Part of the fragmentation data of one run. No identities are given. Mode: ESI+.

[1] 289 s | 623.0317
289.9443=0.08
331.9565=0.15
351.9557=0.11
393.9702=0.29
413.9775=0.15
415.9682=0.16
455.9879=0.28
457.9822=0.07
475.9912=0.25
477.9888=0.38
540.0074=1.00
541.0106=0.14
558.0150=0.32
623.0313=0.99

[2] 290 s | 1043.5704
397.2774=0.03
464.2722=0.16
465.2968=0.05
500.3121=0.03
504.2705=0.09
505.2692=0.03
522.2819=0.28
523.2935=0.10
524.2941=0.06
544.2658=1.00
545.2767=0.19
546.2747=0.09
547.2715=0.03
1043.5707=0.04

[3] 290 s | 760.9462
184.0747=0.16
339.2679=0.12
397.2647=0.13
464.2844=1.00
465.2820=0.25
466.2869=0.10
482.2950=0.20
486.2634=0.15
504.2585=0.17
504.2843=0.22
522.2854=0.55
523.2633=0.19
523.2966=0.13
524.2814=0.10

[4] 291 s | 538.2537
105.0698=0.08
135.1167=0.08
148.0039=0.16
157.1008=0.13
159.1176=0.08
184.0739=0.77
185.0724=0.07
197.1381=0.09
377.2822=0.08
502.2523=0.11
503.2528=0.06
520.2374=0.32
521.2457=0.09
538.2505=1.00

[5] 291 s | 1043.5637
413.2573=0.04
464.2494=0.05
465.2901=0.09
500.3030=0.05
504.2723=0.06
522.2177=0.05
522.2791=0.28
523.2944=0.15
540.3311=0.04
544.1754=0.09
544.2656=1.00
545.2012=0.04
545.2712=0.28
546.2745=0.14

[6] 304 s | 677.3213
189.0144=0.04
265.0504=0.03
287.0384=0.07
288.0476=0.02
301.1387=0.23
302.1389=0.03
413.2633=1.00
414.2691=0.27
415.2732=0.05

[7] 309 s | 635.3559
189.0177=0.15
245.0748=0.24
246.0837=0.05
301.1407=0.26
302.1512=0.08
349.0494=0.05
413.1783=0.08
413.2623=1.00
413.3482=0.04
414.2125=0.04
414.2613=0.19
416.1584=0.05
633.3140=0.04
635.3617=0.05

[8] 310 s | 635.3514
109.1049=0.06
184.0672=0.07
245.0737=0.29
246.0761=0.07
301.1404=0.34
302.1419=0.09
303.1519=0.07
306.8742=0.06
307.0215=0.07
308.2631=0.06
413.1819=0.10
413.2635=1.00
414.2738=0.34
415.2638=0.07

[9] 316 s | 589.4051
184.0621=0.09
184.0811=0.10
198.0743=0.07
206.1874=0.10
245.0740=0.05
382.9965=0.09
422.8804=0.05
445.2755=0.06
464.3896=0.24
465.3854=0.06
587.3860=0.05
589.3997=1.00

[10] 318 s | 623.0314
289.9437=0.07
331.9500=0.14
351.9617=0.09
393.9707=0.20
413.9745=0.21
415.9718=0.15
455.9843=0.20
457.9884=0.07
475.9939=0.25
477.9869=0.39
540.0060=1.00
541.0060=0.12
558.0156=0.31
623.0333=0.82

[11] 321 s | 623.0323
289.9448=0.07
331.9535=0.11
351.9585=0.13
393.9681=0.21
413.9760=0.19
415.9734=0.15
455.9841=0.22
457.9766=0.06
475.9916=0.26
477.9905=0.37
540.0070=1.00
541.0116=0.13
558.0144=0.41
623.0302=0.92

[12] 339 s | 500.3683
126.0196=0.05
146.9796=0.05
159.0890=0.04
184.0706=0.17
201.1604=0.06
203.1803=0.05
213.1631=0.06
216.1835=0.04
229.1595=0.05
231.1793=0.04
445.2267=0.04
464.2899=0.10
498.3456=0.06
500.3699=1.00

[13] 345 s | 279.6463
104.1079=0.28
130.9943=0.12
149.0078=0.21
162.9472=0.10
167.0219=0.10
184.0722=1.00
192.9593=0.08
210.9667=0.08
216.9774=0.31
228.9778=0.21
240.1010=0.21
246.9852=0.11
258.0414=0.15
265.0690=0.08

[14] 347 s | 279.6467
104.1069=0.16
124.9928=0.11
149.0192=0.15
157.0672=0.11
184.0709=0.34
185.0531=0.25
186.0611=0.11
190.9588=0.11
203.0686=1.00
204.0748=0.36
216.9779=0.10
228.9746=0.10
258.0433=0.11
265.0581=0.09

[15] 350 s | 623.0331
184.0749=0.07
331.9538=0.10
351.9582=0.07
393.9727=0.17
413.9767=0.15
415.9702=0.13
455.9881=0.16
475.9949=0.26
477.9867=0.32
539.9059=0.06
540.0060=0.90
541.0087=0.11
558.0132=0.29
623.0334=1.00

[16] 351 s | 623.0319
289.9424=0.07
331.9525=0.14
351.9644=0.09
393.9711=0.24
413.9743=0.16
415.9714=0.12
455.9836=0.21
475.9919=0.23
477.9893=0.40
478.9938=0.07
540.0057=1.00
541.0060=0.12
558.0167=0.41
623.0334=0.96

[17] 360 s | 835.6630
346.0496=0.05
355.0518=0.09
364.0616=0.38
373.0673=0.27
509.0860=1.00
509.5880=0.64
510.0899=0.23
510.5910=0.06
512.0964=0.05
518.0900=0.48
518.5937=0.32
519.0957=0.10
529.5994=0.09
530.1019=0.06

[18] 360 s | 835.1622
184.0701=0.07
346.0524=0.06
355.0586=0.12
364.0589=0.41
373.0647=0.26
509.0870=1.00
509.5883=0.53
510.0921=0.17
510.5882=0.07
512.1012=0.06
518.0927=0.43
518.5946=0.29
519.0940=0.08
529.6027=0.11

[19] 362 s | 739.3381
184.0735=0.05
189.0151=0.04
301.1403=0.15
302.1456=0.02
327.0842=0.02
349.0570=0.13
350.0596=0.04
413.2637=1.00
414.2672=0.25
415.2693=0.05
429.0399=0.06
485.2650=0.04
544.3372=0.03

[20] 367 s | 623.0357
184.0723=0.20
299.1234=0.35
331.9526=0.16
393.9695=0.29
413.9724=0.18
415.9742=0.18
455.9883=0.28
457.9812=0.09
475.9921=0.28
477.9890=0.46
540.0052=1.00
541.0098=0.10
558.0170=0.37
623.0295=0.99

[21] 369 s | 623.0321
184.0755=0.12
299.1234=0.34
331.9481=0.09
351.9585=0.12
393.9731=0.21
413.9756=0.15
415.9685=0.20
455.9866=0.24
475.9941=0.24
477.9912=0.44
540.0031=1.00
541.0071=0.17
558.0152=0.32
623.0327=0.90

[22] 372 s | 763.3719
158.9563=0.03
184.0716=1.00
185.0740=0.05
186.0791=0.04
321.1382=0.03
331.1881=0.03
345.2362=0.03
349.0551=0.39
350.0583=0.15
371.1589=0.03
381.0045=0.03
421.2267=0.09
437.1893=0.06
442.9881=0.02

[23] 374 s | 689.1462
184.0730=0.53
185.0783=0.07
349.0598=0.81
349.2848=0.05
350.0602=0.17
351.0610=0.05
363.0180=0.18
363.0734=1.00
364.0739=0.14
365.1335=0.33
367.0699=0.05
381.0869=0.04
413.2639=0.07
512.2779=0.04

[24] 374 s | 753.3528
171.0069=0.02
184.0730=0.14
301.1404=0.13
302.1387=0.03
363.0738=0.13
364.0750=0.04
365.1342=0.07
413.2655=1.00
414.2687=0.23
415.2712=0.03

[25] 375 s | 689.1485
184.0309=0.07
184.0725=1.00
299.1297=0.12
301.1431=0.11
349.0621=0.77
349.2410=0.12
350.0616=0.17
351.2431=0.07
363.0759=0.98
364.0730=0.14
365.0514=0.14
365.1326=0.43
381.0831=0.09
413.2634=0.12

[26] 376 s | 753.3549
171.0061=0.07
184.0732=0.23
185.0807=0.04
189.0081=0.09
301.1415=0.24
363.0748=0.16
364.0763=0.05
365.1371=0.10
413.1375=0.06
413.2632=1.00
414.1835=0.04
414.2273=0.07
414.2695=0.33
415.2739=0.06

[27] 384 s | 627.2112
184.0748=0.16
297.0623=0.03
301.0714=0.03
301.1397=1.00
302.1427=0.14
303.1509=0.03
349.0611=0.11
350.0621=0.03
624.0316=0.03

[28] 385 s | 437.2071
184.0712=0.11
195.0103=0.22
241.0009=0.22
259.0099=0.09
271.0831=0.18
283.0871=0.09
297.0614=1.00
298.0724=0.07
315.0720=0.31
353.1272=0.24
370.9962=0.20
389.0218=0.09
409.1869=0.25
427.0642=0.11

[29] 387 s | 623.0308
184.0738=0.44
301.1386=0.49
327.0793=0.23
331.9470=0.14
393.9727=0.21
413.9774=0.19
415.9753=0.11
455.9881=0.20
475.9920=0.19
477.9878=0.41
540.0055=1.00
541.0053=0.11
558.0119=0.36
623.0314=0.94

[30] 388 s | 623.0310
184.0729=0.29
289.9402=0.10
301.1406=0.35
327.0722=0.15
331.9505=0.11
393.9696=0.30
413.9784=0.17
415.9760=0.11
455.9861=0.17
475.9948=0.16
477.9905=0.37
540.0032=1.00
558.0203=0.36
623.0316=0.88

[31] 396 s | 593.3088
135.0895=0.02
184.0741=0.08
245.0574=0.03
245.0755=0.05
301.1390=0.62
302.1440=0.12
315.1551=1.00
316.1080=0.02
316.1597=0.22

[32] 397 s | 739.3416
134.9972=0.03
184.0736=0.58
189.0150=0.06
301.1425=0.18
302.1135=0.03
302.1505=0.03
349.0312=0.03
349.0569=0.05
350.0616=0.03
350.2980=0.03
351.0682=0.03
413.2607=1.00
414.2712=0.25
415.2609=0.04

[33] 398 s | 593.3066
184.0720=0.07
245.0800=0.07
259.0943=0.03
301.0539=0.02
301.1395=0.54
302.1442=0.08
315.1547=1.00
316.1611=0.19

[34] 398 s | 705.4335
184.0728=1.00
185.0740=0.04
301.1374=0.03
315.1567=0.15
413.2621=0.12
414.2659=0.02

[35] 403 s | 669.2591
135.0007=0.03
146.9815=0.03
184.0750=0.74
185.0802=0.06
301.1422=1.00
302.1415=0.17
342.1591=0.06
391.1050=0.60
392.1108=0.13
413.2612=0.03
432.1327=0.04
489.3189=0.04
489.3408=0.04
613.3423=0.03

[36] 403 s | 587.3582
135.0010=0.04
184.0700=0.18
217.0536=0.03
221.1480=0.05
301.1392=1.00
302.1408=0.12
303.1585=0.04
309.2000=0.56
310.2068=0.19
311.2515=0.04
323.0107=0.03
443.2766=0.03
459.2353=0.03
558.0143=0.04

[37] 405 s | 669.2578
146.9753=0.12
184.0722=1.00
185.0762=0.07
301.1366=0.85
302.1409=0.13
327.0674=0.08
391.1088=0.53
392.1108=0.12
414.2693=0.10
489.3157=0.12
489.3584=0.30
490.3552=0.08
613.2989=0.11
613.3434=0.14

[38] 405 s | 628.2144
141.9990=0.03
184.0727=0.15
264.2689=0.03
301.1381=1.00
302.1183=0.14
302.1426=0.23
303.1513=0.03
309.0718=0.03
337.1105=0.03
347.2581=0.03
348.2603=0.03
349.0583=0.23
349.2545=0.02
350.0594=0.06

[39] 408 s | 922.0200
124.0638=0.04
158.9676=0.04
184.0723=0.60
185.0820=0.06
301.0691=0.06
301.1411=1.00
302.1369=0.15
413.2436=0.10
644.0120=0.06
662.4297=0.05
803.4674=0.05
841.5027=0.05
907.4240=0.05
922.0153=0.48

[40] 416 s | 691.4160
184.0724=1.00
185.0769=0.03
189.0204=0.02
301.1375=0.44
302.1447=0.07
413.2618=0.61
414.2674=0.15
415.2639=0.03

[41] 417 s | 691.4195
171.0004=0.03
184.0717=0.78
185.0717=0.03
189.0177=0.07
301.1399=0.80
302.1433=0.18
303.1529=0.03
413.2641=1.00
414.2679=0.26
415.2679=0.04
454.2932=0.02

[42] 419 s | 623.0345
184.0733=0.11
331.9547=0.11
351.9648=0.13
393.9696=0.22
413.9779=0.16
415.9753=0.15
455.9874=0.20
475.9478=0.09
475.9943=0.33
477.9862=0.34
540.0070=0.88
541.0135=0.15
558.0181=0.26
623.0344=1.00

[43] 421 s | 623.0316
291.9435=0.10
301.1375=0.17
331.9575=0.10
393.9638=0.16
413.9745=0.13
415.9671=0.16
455.9881=0.25
457.9753=0.10
475.9878=0.26
477.9908=0.40
540.0068=1.00
541.0057=0.11
558.0142=0.41
623.0307=0.90

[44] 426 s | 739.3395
98.9785=0.03
184.0744=0.43
185.0654=0.04
189.0195=0.04
301.1396=0.18
302.1419=0.03
347.2523=0.04
349.0670=0.05
350.0605=0.05
350.2540=0.02
353.2705=0.04
413.2644=1.00
414.2663=0.19
454.2700=0.03

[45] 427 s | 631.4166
132.9866=0.03
184.0646=0.08
245.0781=0.07
264.2668=0.07
299.1250=0.03
301.1421=1.00
301.1967=0.04
302.1403=0.19
303.1447=0.04
353.2145=0.04
353.2565=0.10
356.2340=0.03
413.2534=0.03
437.2039=0.03

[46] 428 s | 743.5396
135.0042=0.05
184.0728=0.64
185.0763=0.06
189.0126=0.11
298.9280=0.03
301.0920=0.04
301.1419=0.18
302.1270=0.04
350.2311=0.04
413.1194=0.04
413.2639=1.00
414.2079=0.08
414.2662=0.36
415.2624=0.09

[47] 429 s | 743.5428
184.0731=1.00
185.0814=0.08
189.0156=0.05
301.0943=0.04
301.1362=0.16
302.1451=0.05
349.0625=0.05
351.2583=0.07
353.2690=0.05
355.2289=0.05
413.2663=0.82
414.2106=0.05
414.2718=0.40
415.2675=0.05

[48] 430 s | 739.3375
125.0050=0.05
146.9819=0.04
184.0252=0.04
184.0733=0.65
185.0818=0.05
221.0938=0.04
221.1089=0.07
301.1409=0.30
349.0641=0.08
351.3023=0.04
413.1328=0.04
413.2647=1.00
414.2195=0.06
414.2655=0.24

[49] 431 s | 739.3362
135.0024=0.06
146.9787=0.05
184.0724=1.00
185.0759=0.08
221.1165=0.06
301.1407=0.33
349.0237=0.04
349.0536=0.07
349.2117=0.07
350.0630=0.06
390.0984=0.04
413.2633=0.87
414.2018=0.05
414.2689=0.29

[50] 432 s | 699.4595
184.0731=0.89
185.0797=0.02
301.1393=1.00
302.1435=0.21
303.1395=0.02
641.3849=0.02

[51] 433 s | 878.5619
125.0028=0.06
146.9835=0.12
184.0731=1.00
185.0773=0.16
298.1497=0.03
351.2116=0.03
504.3605=0.03
605.5643=0.05
627.5145=0.04
751.4855=0.06
751.5286=0.07
752.5323=0.04
810.5877=0.08
811.6077=0.04

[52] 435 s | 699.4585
104.1097=0.03
124.9993=0.05
146.9839=0.04
184.0207=0.02
184.0722=1.00
185.0779=0.04
226.9528=0.03
301.1377=0.63
302.1463=0.13
303.1501=0.02
517.3615=0.03
641.3849=0.03
642.3553=0.02

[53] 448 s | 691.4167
184.0151=0.02
184.0715=0.34
185.0803=0.04
189.0152=0.04
301.0815=0.05
301.1399=0.79
302.1445=0.15
342.1684=0.03
413.1474=0.03
413.2666=1.00
414.1851=0.02
414.2696=0.30
415.2441=0.04
415.2797=0.07

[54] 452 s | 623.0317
184.0749=0.21
289.9382=0.08
331.9531=0.16
393.9731=0.23
413.9739=0.13
415.9769=0.14
455.9792=0.21
457.9906=0.07
475.9949=0.23
477.9904=0.50
540.0023=1.00
541.0049=0.11
558.0210=0.33
623.0337=0.93

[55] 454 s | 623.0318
184.0745=0.13
331.9559=0.13
351.9580=0.10
393.9629=0.16
413.9721=0.11
415.9662=0.10
455.9903=0.15
475.9990=0.32
477.9833=0.34
478.9844=0.07
540.0056=1.00
541.0098=0.11
558.0161=0.34
623.0309=0.87

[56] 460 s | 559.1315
98.9877=0.02
124.9830=0.02
161.0778=0.02
167.0543=0.04
184.0405=0.02
184.0761=0.10
225.0198=0.03
226.9472=0.02
301.0686=0.02
369.1720=0.02
559.1296=1.00

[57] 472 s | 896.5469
146.9806=0.37
184.0719=1.00
185.0740=0.10
226.9482=0.08
352.9125=0.07
420.8957=0.07
645.4842=0.14
769.5012=0.13
770.4968=0.07
810.5999=0.08
828.5212=0.09
828.5682=0.13
830.5665=0.07
838.6353=0.07

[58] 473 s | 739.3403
146.9857=0.03
184.0732=1.00
226.9281=0.03
227.1423=0.03
301.1483=0.10
347.2625=0.04
349.0582=0.09
350.0563=0.03
413.1562=0.03
413.1941=0.03
413.2646=0.32
414.2388=0.07
414.2713=0.12
680.5155=0.03

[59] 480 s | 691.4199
137.1195=0.04
184.0724=0.38
184.8920=0.05
189.0063=0.04
226.9475=0.05
286.9546=0.04
301.1408=0.74
302.1450=0.18
413.1790=0.06
413.2643=1.00
414.1821=0.05
414.2314=0.08
414.2674=0.19
415.2643=0.04

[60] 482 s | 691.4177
162.0518=0.04
184.0752=0.37
189.0190=0.08
206.0514=0.04
226.9543=0.08
301.1389=0.38
302.1417=0.13
329.2334=0.04
342.1736=0.04
413.1920=0.05
413.2619=1.00
414.1982=0.05
414.2641=0.31
415.2668=0.06

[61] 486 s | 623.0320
331.9511=0.12
351.9616=0.14
353.9461=0.11
393.9688=0.29
413.9751=0.17
415.9742=0.18
455.9870=0.28
457.9903=0.10
475.9869=0.20
477.9938=0.50
540.0039=1.00
541.0005=0.19
558.0171=0.19
623.0289=0.84

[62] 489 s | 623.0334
309.9447=0.09
331.9531=0.17
351.9636=0.09
353.9512=0.09
393.9700=0.23
413.9726=0.11
455.9897=0.19
475.9479=0.11
475.9869=0.11
477.9918=0.34
540.0046=0.92
541.0096=0.13
558.0101=0.26
623.0350=1.00

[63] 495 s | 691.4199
125.0019=0.02
184.0730=1.00
185.0763=0.06
189.0138=0.04
226.9536=0.02
301.1393=0.38
302.1417=0.08
413.1642=0.03
413.1853=0.04
413.2645=0.43
414.2590=0.09

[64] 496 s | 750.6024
171.0058=0.02
184.0723=0.06
189.0158=0.02
301.1388=0.11
302.1401=0.02
413.2645=1.00
414.2686=0.25
415.2690=0.04

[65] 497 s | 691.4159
184.0731=1.00
185.0751=0.12
226.9556=0.03
301.1400=0.25
413.2654=0.27
414.2672=0.06

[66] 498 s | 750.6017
171.0095=0.02
184.0743=0.16
185.0725=0.02
189.0149=0.02
301.1393=0.11
302.1528=0.03
413.2658=1.00
414.2102=0.03
414.2672=0.26
415.2718=0.04
570.5170=0.03
694.5272=0.02

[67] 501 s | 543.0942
102.0855=0.06
184.8933=0.08
200.9530=0.38
256.2609=0.16
257.2617=0.12
281.0063=0.08
283.2706=0.07
284.2955=0.08
311.2835=0.10
312.2842=0.08
540.4856=0.06
540.5425=0.06
541.5328=0.10
543.0974=1.00

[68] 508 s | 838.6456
146.9809=0.33
184.0737=1.00
185.0756=0.06
226.9519=0.10
527.3707=0.07
633.5736=0.07
652.5797=0.07
654.6072=0.16
655.5657=0.15
655.6096=0.09
777.6115=0.06
778.6199=0.08
780.5617=0.07
838.6362=0.11

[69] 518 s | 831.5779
146.9807=0.25
184.0724=1.00
185.0767=0.09
226.9515=0.07
413.2531=0.16
441.2918=0.11
645.4893=0.13
646.5107=0.09
647.5022=0.20
652.5689=0.06
652.6042=0.09
769.4964=0.09
771.5049=0.11
828.5568=0.07

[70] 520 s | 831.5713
146.9810=0.28
184.0733=1.00
226.9552=0.09
301.1337=0.07
413.2633=0.24
414.2691=0.08
441.2948=0.20
645.5010=0.09
647.4974=0.19
648.5004=0.07
652.5948=0.11
769.4955=0.07
771.4945=0.11
776.5845=0.07

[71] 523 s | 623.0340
226.9547=0.13
287.9433=0.10
331.9226=0.10
331.9533=0.15
393.9442=0.10
393.9718=0.16
413.9750=0.14
415.9706=0.10
455.9904=0.15
476.0040=0.15
477.9808=0.28
540.0042=1.00
557.9973=0.16
623.0364=0.69

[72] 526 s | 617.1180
200.9547=0.01
223.0608=0.04
225.0494=0.01
225.0674=0.02
226.9519=0.02
287.0032=0.01
300.0518=0.02
301.0594=0.03
302.0572=0.01
357.0208=0.01
357.0741=0.02
358.0827=0.01
478.0009=0.01
617.1163=1.00

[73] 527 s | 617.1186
200.9569=0.01
225.0639=0.02
226.0346=0.01
226.9531=0.02
244.0890=0.01
299.0594=0.02
300.0428=0.02
300.0685=0.01
301.0336=0.02
301.0681=0.02
355.0709=0.02
357.0654=0.02
413.2737=0.02
617.1168=1.00

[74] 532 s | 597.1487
158.9650=0.07
189.0069=0.02
190.9222=0.04
200.9486=0.13
226.9497=0.08
242.0440=0.03
258.9921=0.03
283.2632=0.05
311.2507=0.03
311.2903=0.05
312.3348=0.06
326.8882=0.03
340.3562=0.07
597.1473=1.00

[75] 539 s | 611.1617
134.9708=0.01
135.0039=0.03
200.9127=0.01
200.9502=0.23
225.0461=0.02
226.9479=0.04
270.9336=0.01
270.9771=0.02
294.8591=0.01
322.9265=0.01
485.1973=0.01
609.3314=0.01
611.1578=1.00

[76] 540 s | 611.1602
97.1039=0.05
135.0036=0.07
158.9582=0.04
175.0231=0.04
184.8866=0.08
200.9506=0.93
216.9184=0.07
226.9566=0.05
270.9798=0.11
271.9806=0.04
336.9332=0.06
608.5188=0.04
609.1476=0.05
611.1568=1.00

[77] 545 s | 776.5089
146.9857=0.09
184.0741=1.00
185.0768=0.04
198.0880=0.08
200.9542=0.19
226.9530=0.30
336.9332=0.16
413.2624=0.08
593.4478=0.05
717.4308=0.05
721.4636=0.05
721.5012=0.05
758.5685=0.06
774.5821=0.08

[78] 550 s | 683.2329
170.9818=0.05
200.9484=0.08
216.9235=0.23
218.9186=0.08
226.9514=0.13
245.0759=1.00
246.0751=0.10
284.9878=0.08
285.0081=0.10
299.0555=0.09
355.0403=0.05
355.0719=0.10
356.0652=0.06
683.2363=0.40

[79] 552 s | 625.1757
216.9222=0.14
218.9216=0.08
226.9518=0.32
301.1400=0.10
340.3658=0.08
351.9614=0.08
455.9893=0.08
540.0040=0.31
541.0046=0.08
621.9619=0.24
622.0305=1.00
622.9760=0.11
623.0333=0.30
625.1778=0.75

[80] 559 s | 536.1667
134.9971=0.08
149.0410=0.08
167.0545=0.55
225.0449=0.13
239.0936=0.17
240.0927=0.07
281.0485=0.19
299.0587=1.00
300.0629=0.26
301.0610=0.22
344.9697=0.22
359.0257=0.11
360.0215=0.06
415.0338=0.11

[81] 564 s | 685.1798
148.9213=0.07
158.9625=0.15
216.9212=0.31
218.9223=0.10
226.9022=0.08
226.9512=0.44
317.2150=0.07
336.9062=0.06
342.8347=0.05
352.9000=0.07
357.0560=0.05
482.1405=0.06
547.3665=0.06
685.1800=1.00

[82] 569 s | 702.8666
134.9974=0.05
158.9642=0.25
184.0741=0.24
200.9443=0.04
216.9203=0.03
226.9517=1.00
228.9585=0.05
294.9277=0.04
304.9439=0.03
311.2408=0.03
333.1953=0.06
362.9313=0.06
413.2630=0.03
701.2256=0.09

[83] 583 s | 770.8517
135.0021=0.07
158.9615=0.22
200.9499=0.05
226.8691=0.04
226.9521=1.00
227.9586=0.04
244.9749=0.04
270.9751=0.03
294.9403=0.14
362.9247=0.14
413.2498=0.03
430.9099=0.08
767.1636=0.05
768.1772=0.07

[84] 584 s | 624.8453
135.0034=0.08
158.9625=0.22
200.9490=0.17
216.9165=0.26
226.9523=0.55
301.1388=0.06
311.2856=0.06
340.3563=0.12
415.9455=0.06
477.9938=0.12
540.0064=0.20
540.9950=0.07
622.0312=1.00
623.0320=0.27

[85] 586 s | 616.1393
167.0556=0.06
239.0958=0.09
240.0953=0.06
241.0927=0.05
286.0058=0.03
287.0095=0.05
300.0608=0.05
301.0576=0.06
302.0591=0.03
355.0688=0.03
356.0723=0.07
357.0667=0.13
358.0663=0.10
616.1400=1.00

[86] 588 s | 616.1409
167.0559=0.12
239.0957=0.07
241.0893=0.09
285.0142=0.07
286.0098=0.06
287.0085=0.09
288.0088=0.06
301.0645=0.10
356.0725=0.07
357.0673=0.17
358.0606=0.09
420.9948=0.07
613.4767=0.07
616.1416=1.00

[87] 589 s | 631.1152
107.9635=0.09
134.9977=0.09
158.9219=0.09
158.9640=0.47
218.9133=0.09
226.9521=1.00
230.9778=0.05
239.1063=0.05
288.1490=0.06
363.1577=0.06
413.2554=0.09
603.1164=0.05
631.1212=0.33

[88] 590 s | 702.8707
158.9647=0.28
184.0785=0.04
200.9465=0.04
216.9269=0.03
226.9504=1.00
227.9521=0.04
294.9469=0.07
335.2179=0.11
337.2328=0.03
362.9286=0.10
364.9330=0.03
430.9102=0.03
566.8000=0.02

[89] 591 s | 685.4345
226.9501=0.01
685.4335=1.00

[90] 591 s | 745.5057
135.0022=0.14
158.9620=0.13
184.0730=0.12
200.9492=1.00
216.9217=0.10
226.9498=0.43
268.9397=0.08
270.9795=0.42
336.9228=0.33
353.2088=0.09
404.9107=0.15
413.2490=0.11
685.4288=0.14
743.1754=0.10

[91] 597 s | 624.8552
158.9665=0.30
200.9512=0.10
216.9218=0.30
218.9172=0.10
226.9517=0.36
301.1433=0.06
340.3586=0.08
413.9760=0.07
477.9908=0.07
540.0082=0.25
558.0187=0.07
621.9421=0.08
622.0339=1.00
623.0374=0.12

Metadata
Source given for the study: animalia
MS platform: maXis
Preparation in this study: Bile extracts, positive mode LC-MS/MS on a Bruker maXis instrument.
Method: positive mode LC-MS/MS, maXis
Material: bile
Dataset: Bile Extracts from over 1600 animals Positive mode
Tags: Bile Acids, Animals, Bile Salts
